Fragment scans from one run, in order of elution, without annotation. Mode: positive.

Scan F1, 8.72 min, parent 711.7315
small [0-15%]: [648.605, 634.513, 386.323, 624.625]
medium [15-50%]: [618.609, 88.111, 413.260, 614.495, 264.258]
large [50-100%]: [711.732]

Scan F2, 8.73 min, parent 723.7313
small [0-15%]: [636.631, 264.270, 706.500, 370.357, 369.352, 624.643, 600.606, 250.251, 706.595]
medium [15-50%]: [88.113, 618.617]
large [50-100%]: [723.733]

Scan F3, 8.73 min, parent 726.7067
small [0-15%]: [282.279, 621.618, 370.352, 59.063, 709.460, 691.619, 644.632, 297.277]
medium [15-50%]: [88.114, 685.440, 668.578, 619.612]
large [50-100%]: [668.617, 726.715]

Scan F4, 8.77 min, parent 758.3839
small [0-15%]: [503.106, 281.056, 341.014, 429.101, 299.067, 415.038, 86.097, 670.623, 73.056, 221.082]
medium [15-50%]: [184.075]
large [50-100%]: [758.376]

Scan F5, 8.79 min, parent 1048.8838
small [0-15%]: [413.269, 1031.820, 1045.482, 184.073, 906.717, 1031.864, 658.442, 638.551]
large [50-100%]: [658.608]

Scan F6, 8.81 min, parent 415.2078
small [0-15%]: [88.111, 119.086, 250.966]
large [50-100%]: [415.205]

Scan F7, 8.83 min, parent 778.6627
small [0-15%]: [491.339, 473.328, 221.049, 473.340, 461.303, 718.596, 731.589, 237.041, 718.627, 647.558, 239.074]
medium [15-50%]: [761.633]
large [50-100%]: [778.656, 743.615]

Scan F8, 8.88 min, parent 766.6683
small [0-15%]: [88.113, 338.224, 184.075, 706.590, 581.545, 577.524, 648.591, 581.533, 632.626, 165.086, 102.130]
large [50-100%]: [766.668]

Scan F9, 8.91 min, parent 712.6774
small [0-15%]: [310.311, 676.641, 383.362, 60.064, 59.067, 695.579]
medium [15-50%]: [88.116, 636.638]
large [50-100%]: [712.668]

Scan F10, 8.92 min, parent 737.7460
small [0-15%]: [650.642, 264.270, 614.623, 579.539, 702.587, 720.513, 648.562]
medium [15-50%]: [88.113, 632.634]
large [50-100%]: [737.747]

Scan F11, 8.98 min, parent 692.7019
small [0-15%]: [59.064, 674.620, 368.380, 657.564, 577.522, 674.678, 393.372]
medium [15-50%]: [674.648, 657.582, 339.287, 393.340, 307.262, 675.597]
large [50-100%]: [692.707]

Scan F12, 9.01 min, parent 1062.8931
small [0-15%]: [413.264, 310.311, 670.500, 638.557, 308.294]
medium [15-50%]: [1045.838]
large [50-100%]: [672.625, 1062.903]

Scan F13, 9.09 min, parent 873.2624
small [0-15%]: [785.627, 710.670]
medium [15-50%]: [184.071, 59.061]
large [50-100%]: [873.260]

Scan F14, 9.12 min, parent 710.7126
small [0-15%]: [59.063, 282.279, 633.528, 411.347, 88.113, 665.650, 675.601, 369.347, 493.424, 454.369, 264.263, 439.372]
medium [15-50%]: [647.647]
large [50-100%]: [710.711]

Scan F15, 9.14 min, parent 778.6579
small [0-15%]: [237.043, 221.050, 473.332, 725.612, 507.332, 595.469, 731.570, 760.644, 489.328, 239.057]
medium [15-50%]: [761.631, 491.339]
large [50-100%]: [778.656, 743.617]

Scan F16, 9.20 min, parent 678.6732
small [0-15%]: [369.358, 310.311, 368.387, 642.651, 620.519, 288.246, 264.275, 642.671]
medium [15-50%]: [660.680, 278.283, 369.344, 580.535]
large [50-100%]: [660.658, 678.667]

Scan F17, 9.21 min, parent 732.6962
small [0-15%]: [184.073, 371.355, 369.351, 175.153, 369.339, 435.375, 697.489, 371.371, 204.180, 646.636]
medium [15-50%]: [697.596, 370.354, 88.113]
large [50-100%]: [732.696]

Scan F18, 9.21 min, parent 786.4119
small [0-15%]: [489.389, 599.498]
large [50-100%]: [786.407, 184.074]

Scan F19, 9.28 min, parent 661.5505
small [0-15%]: [293.175, 278.281, 259.240, 429.376, 275.188, 217.089]
medium [15-50%]: [661.553, 293.204, 161.132]
large [50-100%]: [369.349]

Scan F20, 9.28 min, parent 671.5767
small [0-15%]: [370.339, 303.241, 635.600, 175.151, 233.235, 149.134, 147.120, 342.311, 285.242, 273.260, 243.214]
medium [15-50%]: [636.598]
large [50-100%]: [671.583, 369.350]

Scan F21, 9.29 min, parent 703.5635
small [0-15%]: [247.137, 370.356, 615.514, 317.210, 355.074, 686.588, 632.488]
medium [15-50%]: [184.073, 335.217, 614.458, 369.359, 585.466]
large [50-100%]: [615.469, 685.549]

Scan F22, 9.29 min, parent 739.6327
medium [15-50%]: [74.097, 439.365, 484.234]
large [50-100%]: [59.062, 413.276, 670.294]

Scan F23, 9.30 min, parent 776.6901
small [0-15%]: [575.486, 505.418, 503.402, 479.392, 184.066, 371.116, 759.619]
medium [15-50%]: [758.558, 758.525, 184.077, 371.101, 742.552]
large [50-100%]: [716.461, 88.112]

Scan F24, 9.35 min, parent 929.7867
small [0-15%]: [59.063, 864.592, 832.547, 818.531, 894.593, 912.706, 894.744, 836.519, 538.404, 926.835, 593.269, 850.542, 184.069]
large [50-100%]: [929.782]

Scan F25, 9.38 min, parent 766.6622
small [0-15%]: [88.114, 321.230, 102.128, 377.274, 165.090, 151.071, 191.105, 102.141, 581.527]
medium [15-50%]: [749.610, 749.505, 369.349, 184.072]
large [50-100%]: [766.664]

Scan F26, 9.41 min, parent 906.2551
small [0-15%]: [355.069, 341.020, 221.083, 281.050, 577.121, 889.230, 359.030, 295.104, 503.103, 415.026, 239.092, 903.336]
medium [15-50%]: [429.090]
large [50-100%]: [906.258]

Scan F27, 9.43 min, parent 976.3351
small [0-15%]: [102.129, 165.089]
large [50-100%]: [976.331, 88.114, 585.548]

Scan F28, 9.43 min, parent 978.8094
small [0-15%]: [88.114, 961.731, 943.807, 550.388, 961.840, 943.510, 184.070, 916.661, 913.509, 893.626, 673.482, 588.550, 961.785]
large [50-100%]: [978.813]

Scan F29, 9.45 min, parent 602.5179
small [0-15%]: [195.120, 127.898, 235.146]
large [50-100%]: [88.113, 602.519]

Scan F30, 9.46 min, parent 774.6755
small [0-15%]: [756.579, 88.113, 756.515, 384.330, 518.496, 492.470, 756.736, 383.336, 262.254, 739.621, 264.263]
medium [15-50%]: [184.075]
large [50-100%]: [774.664, 756.547]

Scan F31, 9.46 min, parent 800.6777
small [0-15%]: [184.075, 782.556, 392.288, 393.288, 391.285, 599.507, 783.629, 372.348, 766.577, 599.489]
medium [15-50%]: [800.673, 264.268, 502.491]
large [50-100%]: [782.736]

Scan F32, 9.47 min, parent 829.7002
small [0-15%]: [59.062, 812.629, 742.560, 770.470, 769.508, 685.566, 574.494, 573.388, 549.432, 811.595]
medium [15-50%]: [184.072]
large [50-100%]: [829.694]

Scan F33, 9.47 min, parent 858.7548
small [0-15%]: [601.518, 599.497, 549.481, 841.676, 841.703, 575.500, 793.562, 573.483, 184.073, 775.552, 798.460, 561.449, 763.504]
large [50-100%]: [547.468]

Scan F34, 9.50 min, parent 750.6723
small [0-15%]: [549.490, 715.656, 505.429]
medium [15-50%]: [88.113]
large [50-100%]: [750.674]

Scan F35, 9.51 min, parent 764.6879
small [0-15%]: [465.395, 467.400, 605.526, 580.304, 577.523, 507.447, 184.072, 391.296, 576.524, 547.479, 440.908]
medium [15-50%]: [102.128, 579.531]
large [50-100%]: [764.686]

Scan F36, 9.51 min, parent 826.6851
small [0-15%]: [184.073, 597.485, 528.511, 522.516, 391.281, 419.339, 599.494, 262.249, 599.523, 599.504, 809.670]
medium [15-50%]: [808.762, 808.595]
large [50-100%]: [826.685]

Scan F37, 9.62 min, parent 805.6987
small [0-15%]: [602.528, 745.512, 59.063, 787.759, 604.527, 603.516, 788.501, 413.261, 578.518, 264.270, 415.193]
medium [15-50%]: [745.562, 414.262]
large [50-100%]: [805.698]

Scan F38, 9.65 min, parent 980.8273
small [0-15%]: [655.489, 291.231, 347.257]
large [50-100%]: [963.723]

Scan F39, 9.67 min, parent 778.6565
small [0-15%]: [221.048, 237.042, 760.737, 575.501, 481.431, 731.578, 479.299, 725.604, 521.452]
medium [15-50%]: [761.625, 473.328, 491.343]
large [50-100%]: [778.664, 743.615]

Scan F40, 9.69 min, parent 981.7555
small [0-15%]: [656.497, 291.233, 655.487, 292.235, 963.728]
medium [15-50%]: [981.757]
large [50-100%]: [964.731]

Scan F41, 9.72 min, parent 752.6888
small [0-15%]: [88.113, 479.405, 481.423, 509.456, 507.445, 521.463, 577.513, 495.432, 591.525, 735.499, 392.294, 611.532, 577.524]
large [50-100%]: [752.679]

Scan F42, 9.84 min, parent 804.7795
small [0-15%]: [531.445]
medium [15-50%]: [603.528, 507.440, 547.470, 575.506, 540.539, 505.420, 786.763, 533.452, 545.455, 509.457, 561.485]
large [50-100%]: [804.772, 522.520]

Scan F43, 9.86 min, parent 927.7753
small [0-15%]: [573.494, 537.392, 918.733, 910.701, 102.129, 901.703, 867.585]
medium [15-50%]: [621.488, 597.485, 910.661, 918.763, 337.272]
large [50-100%]: [927.768, 599.503]

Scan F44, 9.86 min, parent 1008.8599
small [0-15%]: [991.865, 950.719, 949.689, 963.709, 949.659, 874.679, 964.653, 88.114, 102.128, 662.485, 991.790]
medium [15-50%]: [429.374, 991.754]
large [50-100%]: [923.701]

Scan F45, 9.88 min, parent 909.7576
small [0-15%]: [597.482, 599.500, 59.063, 877.734, 261.222, 892.719, 595.462, 523.447, 337.273, 877.790, 601.498, 595.496, 263.231]
large [50-100%]: [909.758]

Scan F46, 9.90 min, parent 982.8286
small [0-15%]: [965.749, 88.113, 897.690, 900.755, 623.500, 647.498, 899.697, 657.488, 623.519, 924.723, 824.649]
medium [15-50%]: [965.719]
large [50-100%]: [982.821, 900.707]

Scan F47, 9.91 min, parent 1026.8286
small [0-15%]: [184.072, 430.372, 88.111, 660.461, 770.673, 659.460, 446.373, 446.409, 648.501, 899.698, 823.662, 102.135]
large [50-100%]: [1026.844, 429.372]

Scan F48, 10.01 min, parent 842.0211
small [0-15%]: [602.524]
medium [15-50%]: [842.021, 824.697, 576.499, 250.251, 824.728, 824.784, 776.533, 578.513, 544.449]
large [50-100%]: [544.535, 764.497, 184.073, 509.445]

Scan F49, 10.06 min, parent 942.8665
small [0-15%]: [939.788, 631.561, 925.789, 915.649, 102.129, 661.423, 603.540, 925.752, 939.804]
medium [15-50%]: [89.116]
large [50-100%]: [88.113]

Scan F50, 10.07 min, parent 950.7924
small [0-15%]: [88.114, 915.841, 933.769, 879.739, 493.393, 933.853, 933.801, 603.526, 649.513, 947.742, 653.527, 509.386, 947.683]
large [50-100%]: [950.791]

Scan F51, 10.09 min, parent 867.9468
medium [15-50%]: [579.529, 573.497, 579.514, 807.701, 184.073, 850.656]
large [50-100%]: [780.564, 587.506, 575.493, 780.549, 580.545, 535.476, 88.113, 849.750]

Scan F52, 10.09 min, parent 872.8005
small [0-15%]: [837.718, 572.475, 603.525]
medium [15-50%]: [573.484, 601.510, 600.506, 597.488]
large [50-100%]: [575.497, 855.734, 599.496, 574.491, 577.510, 576.507, 598.492]

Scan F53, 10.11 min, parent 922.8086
small [0-15%]: [601.514, 627.534, 603.523, 602.521]
medium [15-50%]: [575.502, 649.509, 599.503, 624.506, 648.507, 623.498]
large [50-100%]: [576.507, 577.510, 905.752, 625.515]

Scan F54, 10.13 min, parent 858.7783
small [0-15%]: [573.487, 587.502, 585.487, 575.502, 823.718, 263.237, 337.274, 855.996]
medium [15-50%]: [841.726, 559.471, 601.518, 563.502]
large [50-100%]: [561.487, 599.503]

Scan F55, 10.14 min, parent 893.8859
medium [15-50%]: [846.668, 828.661, 605.546, 876.728, 806.546, 577.517, 579.528, 576.505, 604.529, 806.578, 89.116, 578.499]
large [50-100%]: [858.709, 88.113]

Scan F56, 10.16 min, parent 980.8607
small [0-15%]: [291.231, 655.495, 430.380, 655.474, 945.704, 945.783, 445.369, 977.698, 599.513, 429.364, 88.112]
medium [15-50%]: [963.728, 102.129]
large [50-100%]: [980.854]

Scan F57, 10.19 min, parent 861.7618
small [0-15%]: [575.501, 844.723, 573.485, 549.484, 601.516, 547.470, 760.576, 602.520, 59.063, 562.494, 563.490, 603.519, 561.481]
large [50-100%]: [861.754]

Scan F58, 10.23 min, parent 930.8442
small [0-15%]: [913.734, 468.355, 913.836, 601.513, 898.724, 647.486, 60.082, 74.099]
medium [15-50%]: [102.129]
large [50-100%]: [930.837]

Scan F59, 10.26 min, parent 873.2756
small [0-15%]: [263.237, 837.729, 313.274, 337.274, 261.222, 576.507, 869.964]
medium [15-50%]: [855.740, 573.486, 601.516, 577.516]
large [50-100%]: [575.500, 599.500]

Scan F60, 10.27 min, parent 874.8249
small [0-15%]: [602.521, 839.736, 573.486]
medium [15-50%]: [574.490, 599.502, 603.523, 579.524, 578.521]
large [50-100%]: [577.508, 576.505, 601.509, 600.506, 857.747, 575.499]

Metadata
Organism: Homo sapiens
Clinical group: control
Material: plasma
Dataset: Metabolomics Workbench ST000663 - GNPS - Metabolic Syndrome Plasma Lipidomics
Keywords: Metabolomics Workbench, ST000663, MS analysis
